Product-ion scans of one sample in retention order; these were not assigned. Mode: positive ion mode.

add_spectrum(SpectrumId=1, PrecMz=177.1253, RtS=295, ms2=[(107.0861, 22), (109.0964, 20), (114.0414, 21), (118.0728, 19), (135.1130, 21), (137.0800, 23), (137.1343, 25), (146.9603, 23), (159.9683, 22), (177.1253, 100)])

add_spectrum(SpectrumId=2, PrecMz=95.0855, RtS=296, ms2=[(82.5337, 19), (95.0864, 100)])

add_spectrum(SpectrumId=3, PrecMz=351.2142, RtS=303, ms2=[(117.0953, 21), (157.0847, 20), (168.0717, 15), (225.9995, 16), (272.1298, 19), (307.1264, 16), (327.1047, 20), (333.3159, 18), (349.1769, 17), (351.2131, 100)])

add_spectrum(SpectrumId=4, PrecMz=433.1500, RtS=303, ms2=[(137.1335, 15), (226.1429, 13), (251.1584, 14), (299.1108, 100), (300.1096, 51), (330.1693, 16), (331.2141, 14), (340.1816, 20), (403.1011, 21), (433.1475, 36)])

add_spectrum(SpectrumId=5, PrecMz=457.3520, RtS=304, ms2=[(126.0659, 58), (137.1331, 64), (179.1388, 67), (208.1086, 82), (211.1728, 100), (239.1501, 64), (265.1342, 41), (275.0596, 45), (299.8547, 42), (400.1801, 43)])

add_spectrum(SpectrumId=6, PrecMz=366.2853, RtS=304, ms2=[(86.0987, 28), (117.0898, 54), (118.0956, 30), (164.0777, 28), (175.1025, 37), (175.1304, 44), (223.0325, 31), (225.1455, 27), (299.1115, 25), (366.2838, 100)])

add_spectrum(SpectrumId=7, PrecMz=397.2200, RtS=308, ms2=[(157.0851, 7), (201.0844, 7), (256.0940, 7), (359.1389, 7), (365.0596, 18), (373.1562, 7), (381.1014, 9), (393.8189, 7), (395.1050, 37), (397.2199, 100)])

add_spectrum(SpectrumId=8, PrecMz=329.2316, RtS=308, ms2=[(131.0564, 12), (135.0995, 16), (153.0890, 12), (153.1256, 19), (196.0671, 12), (235.1336, 13), (252.0127, 11), (253.1802, 100), (254.1849, 23), (303.0545, 11)])

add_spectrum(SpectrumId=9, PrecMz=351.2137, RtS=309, ms2=[(81.0737, 7), (160.0589, 8), (219.0545, 7), (237.0398, 7), (239.0888, 8), (240.0519, 7), (313.2022, 7), (333.0766, 7), (349.1725, 7), (351.2151, 100)])

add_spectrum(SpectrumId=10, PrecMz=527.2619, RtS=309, ms2=[(157.0898, 6), (257.1450, 6), (269.1713, 8), (297.0695, 6), (299.1071, 16), (300.1041, 6), (314.1917, 6), (327.3543, 8), (395.1118, 10), (527.2622, 100)])

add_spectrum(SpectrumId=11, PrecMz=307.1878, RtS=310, ms2=[(109.0612, 9), (137.1360, 12), (153.1039, 10), (159.0118, 10), (192.0709, 9), (222.7716, 9), (247.1269, 9), (258.1055, 10), (276.9922, 9), (307.1891, 100)])

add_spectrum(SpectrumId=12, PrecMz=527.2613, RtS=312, ms2=[(248.1584, 9), (261.1356, 7), (268.9353, 8), (269.1733, 7), (269.2076, 84), (270.2085, 19), (280.1508, 8), (281.1666, 8), (315.1508, 7), (527.2632, 100)])

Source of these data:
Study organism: Homo sapiens
Acquired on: maXis
Method: UPLC-Q-TOF maXis positive mode
Material: personal beauty product
Study: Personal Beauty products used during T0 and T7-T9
